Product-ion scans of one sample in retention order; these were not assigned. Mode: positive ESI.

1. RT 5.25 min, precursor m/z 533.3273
mass/charge|norm. int.
515.318|999
359.247|560
110.975|514
246.156|514
513.282|504
245.139|495
531.624|476
425.724|448
203.950|420
261.112|420
417.253|420
533.328|420
403.217|411
484.991|411

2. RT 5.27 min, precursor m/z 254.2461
mass/charge|norm. int.
254.249|999
236.237|559
176.215|440
230.932|440
252.191|415
163.065|406
109.100|398
224.237|372
107.087|322
118.002|305
151.120|305
95.054|288
147.091|279
191.143|279

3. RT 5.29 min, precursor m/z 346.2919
mass/charge|norm. int.
346.293|999
227.201|920
173.078|347
161.028|317
220.048|311
106.031|305
344.136|280
228.218|256
107.877|244
105.037|207
228.194|207
176.988|201
213.165|201
150.143|183

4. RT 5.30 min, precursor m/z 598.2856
mass/charge|norm. int.
310.272|999
572.622|922
475.105|768
598.293|730
334.309|691
494.071|640
557.797|640
489.903|627
270.270|589
503.235|589
135.068|563
105.072|551
341.222|551
515.268|538

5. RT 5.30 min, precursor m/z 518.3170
mass/charge|norm. int.
451.443|999
331.161|903
229.154|856
163.110|840
361.860|824
503.133|808
229.986|777
251.095|729
403.225|729
380.175|713
336.211|697
349.288|697
331.230|682
480.975|682

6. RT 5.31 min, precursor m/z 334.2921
mass/charge|norm. int.
334.295|999
316.290|564
317.289|379
263.239|173
311.161|163
277.248|136
206.960|129
138.902|122
298.268|109
184.093|105
289.070|100
332.176|97
265.145|95
281.136|95

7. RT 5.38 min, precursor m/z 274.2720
mass/charge|norm. int.
256.262|999
257.266|401
212.256|208
239.978|163
251.215|160
256.205|160
119.083|151
149.135|145
210.202|145
165.124|142
238.257|142
212.215|139
86.110|133
240.965|133

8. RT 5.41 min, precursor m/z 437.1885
mass/charge|norm. int.
437.192|999
93.981|391
181.081|327
392.156|327
383.264|310
435.273|292
226.942|269
105.074|263
141.130|263
174.001|257
195.101|257
151.123|245
294.052|240
349.995|240

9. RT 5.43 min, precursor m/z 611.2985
mass/charge|norm. int.
611.300|999
435.164|128
430.427|110
510.855|102
163.141|99
469.828|99
563.231|99
352.222|97
327.222|93
280.163|91
366.147|85
443.205|85
608.380|85
239.088|83

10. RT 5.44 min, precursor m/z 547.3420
mass/charge|norm. int.
387.239|999
369.233|976
245.143|587
545.348|579
178.022|404
299.205|404
246.141|397
544.370|397
98.100|389
197.938|343
125.095|328
455.296|328
511.346|328
528.316|328

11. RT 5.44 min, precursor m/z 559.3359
mass/charge|norm. int.
541.307|999
223.150|948
497.333|864
219.131|847
306.178|830
472.165|762
137.058|728
283.189|728
557.321|728
305.180|711
523.351|711
540.356|711
227.131|677
367.241|677

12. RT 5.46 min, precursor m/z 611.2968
mass/charge|norm. int.
611.304|999
370.303|134
609.328|134
420.970|121
125.101|114
199.153|112
97.099|107
281.136|102
447.435|100
219.013|98
265.106|96
569.265|93
125.062|91
472.909|91

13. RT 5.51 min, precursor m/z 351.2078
mass/charge|norm. int.
293.145|999
327.153|814
245.123|785
275.168|742
223.094|714
224.165|699
349.320|657
291.189|614
251.124|556
196.119|528
251.174|514
349.232|514
335.216|485
263.152|471

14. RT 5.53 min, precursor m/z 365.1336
mass/charge|norm. int.
365.135|999
363.208|173
191.983|121
197.046|96
161.015|93
251.171|93
313.257|89
195.106|86
363.175|86
234.747|80
363.253|80
245.105|77
211.104|75
265.190|75

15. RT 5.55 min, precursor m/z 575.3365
mass/charge|norm. int.
557.333|999
387.236|935
539.322|527
337.102|462
415.239|368
369.229|348
558.337|318
397.230|313
338.910|298
227.130|283
540.316|259
398.217|249
510.809|244
371.228|239

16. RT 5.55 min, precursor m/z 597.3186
mass/charge|norm. int.
597.326|999
595.343|399
522.203|164
463.232|149
594.230|149
309.170|141
233.097|138
101.103|135
252.232|135
384.371|135
163.075|132
135.119|123
267.109|115
505.358|115

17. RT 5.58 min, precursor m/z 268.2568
mass/charge|norm. int.
207.140|999
244.852|964
155.112|824
133.978|754
259.969|736
169.123|683
233.225|683
246.047|666
261.000|666
250.758|578
266.128|561

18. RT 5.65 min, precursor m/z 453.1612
mass/charge|norm. int.
453.167|999
355.153|403
149.062|333
225.084|263
426.267|263
413.237|257
451.268|257
162.103|251
159.122|245
163.080|240
438.242|210
340.293|205
142.120|199
341.289|199

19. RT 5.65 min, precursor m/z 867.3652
mass/charge|norm. int.
453.163|999
447.300|357
437.219|340
157.117|291
454.201|280
454.164|258
761.549|252
136.083|247
197.080|247
438.195|247
333.208|241
571.828|241
656.216|241
511.201|230

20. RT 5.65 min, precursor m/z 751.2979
mass/charge|norm. int.
437.192|999
438.192|683
337.105|307
645.907|175
284.987|162
335.256|156
303.119|153
409.195|141
122.075|135
338.255|135
340.333|135
345.223|135
748.419|135
321.137|126

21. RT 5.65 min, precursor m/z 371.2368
mass/charge|norm. int.
268.269|999
369.286|966
371.238|652
343.864|532
369.208|500
280.233|489
199.074|478
268.216|467
234.125|445
277.063|445
323.213|434
329.173|423
355.289|402
183.139|380

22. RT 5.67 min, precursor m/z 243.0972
mass/charge|norm. int.
243.095|999
194.956|530
192.102|452
181.041|365
224.148|356
241.145|313
223.130|226
197.113|200
241.092|70

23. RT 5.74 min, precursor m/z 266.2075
mass/charge|norm. int.
266.208|999
264.161|323
209.162|285
249.154|285
251.187|230
191.104|223
222.999|180
161.835|143
209.010|87

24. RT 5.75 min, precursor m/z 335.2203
mass/charge|norm. int.
335.219|999
282.122|238
283.166|233
266.212|229
273.138|198
259.173|194
279.237|185
296.793|167
309.787|158
241.099|150
277.176|150
303.121|136
333.216|132
283.132|123

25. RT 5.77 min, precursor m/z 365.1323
mass/charge|norm. int.
365.138|999
253.128|94
363.249|94
223.100|90
165.051|88
147.120|85
349.088|80
257.146|78
275.201|78
114.051|76
177.115|76
363.210|74
233.091|72
294.743|67

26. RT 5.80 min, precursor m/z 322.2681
mass/charge|norm. int.
322.270|999
307.200|467
243.062|450
149.136|418
270.860|385
221.142|328
271.093|328
149.878|311
303.169|311
320.325|311
177.099|295
264.171|279
269.846|205
307.130|188

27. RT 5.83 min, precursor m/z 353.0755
mass/charge|norm. int.
351.318|999
254.170|939
166.095|839
252.014|820
263.249|799
154.130|760
176.107|760
329.320|740
350.882|719
351.135|620
282.011|580
249.034|560
309.173|420
305.218|400

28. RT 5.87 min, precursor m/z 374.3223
mass/charge|norm. int.
374.327|999
255.232|442
149.059|90
120.104|70
200.120|64
372.346|64
91.992|59
257.237|58
205.793|54
150.070|53
267.154|53
282.158|52
359.158|50
372.320|50

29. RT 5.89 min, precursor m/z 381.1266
mass/charge|norm. int.
381.130|999
343.138|124
227.137|110
317.229|102
312.135|99
313.132|99
275.217|97
158.091|95
149.065|91
117.926|90
281.176|84
265.245|77
368.811|73
199.139|68

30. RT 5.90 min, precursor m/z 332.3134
mass/charge|norm. int.
332.311|999
149.063|684
296.295|478
100.939|333
255.149|315
277.172|297
115.059|272
258.866|272
279.260|248
330.303|248
289.145|242
309.223|242
105.031|230
277.812|230

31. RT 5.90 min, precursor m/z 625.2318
mass/charge|norm. int.
337.101|999
338.122|431
623.300|420
399.239|349
311.128|343
623.341|325
291.159|307
125.098|290
407.200|290
493.284|290
365.124|278
249.154|272
269.159|272
388.017|272

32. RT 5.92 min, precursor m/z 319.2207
mass/charge|norm. int.
319.222|999
317.322|265
317.202|202
299.260|178
316.321|171
299.165|153
301.206|150
142.023|146
246.906|132
281.160|125
282.165|122
148.917|115
134.985|111
258.280|80

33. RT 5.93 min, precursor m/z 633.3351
mass/charge|norm. int.
337.106|999
631.265|918
631.352|720
403.070|468
338.109|459
191.143|450
457.302|441
324.294|432
190.069|423
364.223|414
146.108|405
261.119|387
303.146|387
557.347|387

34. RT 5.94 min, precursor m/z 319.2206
mass/charge|norm. int.
319.224|999
176.840|202
169.126|199
234.034|159
317.322|152
248.162|146
221.984|139
135.059|132
317.219|132
257.156|126
158.106|116
227.053|112
264.254|103
283.266|96

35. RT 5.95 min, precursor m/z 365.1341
mass/charge|norm. int.
365.135|999
363.269|104
363.172|102
323.120|94
263.104|90
193.985|85
266.183|85
353.710|85
241.148|83
269.123|81
243.102|79
355.216|79
287.148|75
325.184|75

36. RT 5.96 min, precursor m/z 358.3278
mass/charge|norm. int.
322.311|999
358.330|352
323.315|260
324.316|218
340.321|185
290.288|180
235.089|169
112.144|164
291.998|150
333.117|137
109.065|132
211.972|129
149.056|126
256.271|126

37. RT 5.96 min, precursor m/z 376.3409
mass/charge|norm. int.
376.343|999
358.345|613
255.233|488
374.337|437
213.084|267
98.110|255
340.341|255
370.426|244
267.152|238
335.205|233
340.921|227
369.729|227
167.031|221
251.181|216

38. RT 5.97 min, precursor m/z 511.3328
mass/charge|norm. int.
511.337|999
165.130|177
337.112|171
315.166|168
183.136|161
258.946|161
267.194|151
441.293|151
294.210|148
163.075|141
457.426|138
211.032|131
506.398|131
508.379|131

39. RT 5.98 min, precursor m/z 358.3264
mass/charge|norm. int.
322.310|999
323.314|384
340.326|376
340.285|348
341.320|344
105.070|255
163.057|230
177.099|226
322.233|214
139.146|190
94.907|186
128.121|186
268.317|186
332.118|182

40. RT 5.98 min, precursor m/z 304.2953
mass/charge|norm. int.
284.294|999
212.240|605
302.311|473
257.778|407
254.253|335
289.192|296
91.057|289
287.199|263
227.146|256
285.301|250
212.973|237
219.140|237
266.300|237
242.894|217

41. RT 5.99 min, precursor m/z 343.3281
mass/charge|norm. int.
255.236|999
283.288|867
343.327|742
282.281|698
258.991|382
326.312|375
284.007|367
301.191|353
308.299|353
163.074|338
141.017|330
163.001|323
310.288|323
105.035|316

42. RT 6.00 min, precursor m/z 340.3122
mass/charge|norm. int.
338.107|999
163.081|321
317.178|256
299.162|232
282.284|214
306.189|176
154.120|169
163.085|162
272.185|159
192.784|156
288.343|156
164.082|149
312.215|149
324.316|145

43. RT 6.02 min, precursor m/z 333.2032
mass/charge|norm. int.
333.204|999
149.053|163
303.375|154
245.158|148
331.224|145
143.133|136
331.303|124
331.188|121
113.035|118
246.066|118
105.029|115
299.232|112
317.269|112
314.767|109

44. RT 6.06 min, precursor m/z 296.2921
mass/charge|norm. int.
296.293|999
266.288|495
131.091|487
153.136|479
121.103|428
140.919|428
209.136|411
172.045|395
173.004|361
259.167|361
124.964|344
219.213|327
255.136|327
163.118|319

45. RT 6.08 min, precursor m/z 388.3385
mass/charge|norm. int.
388.344|999
269.246|592
320.153|233
95.087|222
349.235|192
209.078|181
369.127|174
195.100|159
348.228|159
135.061|155
375.888|155
318.169|148
385.327|148
270.247|133

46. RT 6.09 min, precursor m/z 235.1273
mass/charge|norm. int.
233.111|999
136.053|870
233.076|814
233.185|814
206.247|666
139.988|351

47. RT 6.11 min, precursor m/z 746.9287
mass/charge|norm. int.
561.329|999
643.304|915
173.161|847
365.137|847
289.175|830
330.213|830
712.451|830
447.178|813
537.837|813
699.352|813
226.014|796
739.385|796
714.423|779
516.208|728

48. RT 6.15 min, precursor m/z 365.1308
mass/charge|norm. int.
323.205|999
311.083|947
227.083|878
363.171|844
300.245|793
347.156|775
243.107|758
231.132|741
346.240|741
363.195|741
240.863|723
324.096|672
363.234|586
223.165|569

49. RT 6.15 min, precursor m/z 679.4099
mass/charge|norm. int.
679.409|999
351.124|779
491.323|381
338.106|375
515.326|352
281.148|323
677.385|323
312.936|318
677.881|318
201.118|312
368.307|306
677.365|294
228.173|289
601.701|283

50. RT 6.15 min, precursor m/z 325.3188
mass/charge|norm. int.
325.319|999
141.118|333
307.231|295
193.104|268
289.212|257
223.144|251
239.100|246
201.126|240
259.208|240
281.877|240
247.212|218
284.298|197
285.278|197
323.151|186

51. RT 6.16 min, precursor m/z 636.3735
mass/charge|norm. int.
634.332|999
410.189|872
578.753|856
633.387|856
349.198|825
368.306|825
553.837|809
177.131|777
370.153|777
405.157|777
502.093|777
557.694|761
255.171|745
520.966|729

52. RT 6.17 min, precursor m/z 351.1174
mass/charge|norm. int.
261.170|999
308.012|960
331.270|921
291.090|882
313.732|862
141.146|842
292.130|842
260.097|803
313.299|784
349.234|745
266.069|686
330.683|686
349.196|666
237.146|647

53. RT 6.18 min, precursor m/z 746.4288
mass/charge|norm. int.
746.428|999
293.216|463
722.247|378
744.455|310
171.096|282
700.252|277
253.171|271
363.345|271
665.347|271
680.907|271
433.309|265
417.261|254
737.372|254
346.333|248

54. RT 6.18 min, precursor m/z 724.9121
mass/charge|norm. int.
724.922|999
723.409|485
227.134|364
722.451|325
658.394|301
365.131|276
156.113|271
553.738|257
720.847|247
189.112|233
228.203|233
516.194|228
634.850|228
689.428|218

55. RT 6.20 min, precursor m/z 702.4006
mass/charge|norm. int.
702.409|999
394.322|328
201.191|316
311.118|300
685.405|283
699.398|283
666.421|278
357.142|272
686.401|272
700.404|272
203.070|261
227.132|255
699.057|255
700.842|255

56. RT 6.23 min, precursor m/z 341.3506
mass/charge|norm. int.
341.355|999
339.256|213
163.073|204
111.880|191
339.184|187
165.931|174
254.221|174
299.166|174
339.227|174
231.858|161
296.294|156
308.205|156
297.307|143
105.033|126

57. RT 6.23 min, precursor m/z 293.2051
mass/charge|norm. int.
291.194|999
291.240|773
273.177|626
132.955|546
219.140|520
247.200|493
277.006|466
273.220|360
133.102|320
276.198|173
217.094|120

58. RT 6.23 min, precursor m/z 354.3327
mass/charge|norm. int.
313.185|999
331.192|509
332.189|331
314.185|322
331.302|299
267.265|252
331.338|233
333.192|201
332.296|196
86.923|191
319.267|191
335.164|191
295.172|177
247.084|163

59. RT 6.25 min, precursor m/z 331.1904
mass/charge|norm. int.
313.182|999
254.219|730
293.247|479
225.203|428
100.023|411
155.083|411
253.212|403
314.195|386
126.844|361
205.083|361
203.019|294
289.158|294
293.210|294
225.111|285

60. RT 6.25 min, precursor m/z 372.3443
mass/charge|norm. int.
336.334|999
253.212|965
162.849|478
242.153|401
314.166|401
200.182|376
259.167|376
334.309|367
354.294|350
307.100|341
281.253|333
334.174|333
372.339|333
105.080|324

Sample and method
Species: Homo sapiens
Acquired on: maXis
Study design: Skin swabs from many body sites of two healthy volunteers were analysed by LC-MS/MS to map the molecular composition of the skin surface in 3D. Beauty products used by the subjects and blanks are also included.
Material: skin swab
Clinical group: healthy
Method: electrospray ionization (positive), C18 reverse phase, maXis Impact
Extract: ethanol-water (1:1)
Title: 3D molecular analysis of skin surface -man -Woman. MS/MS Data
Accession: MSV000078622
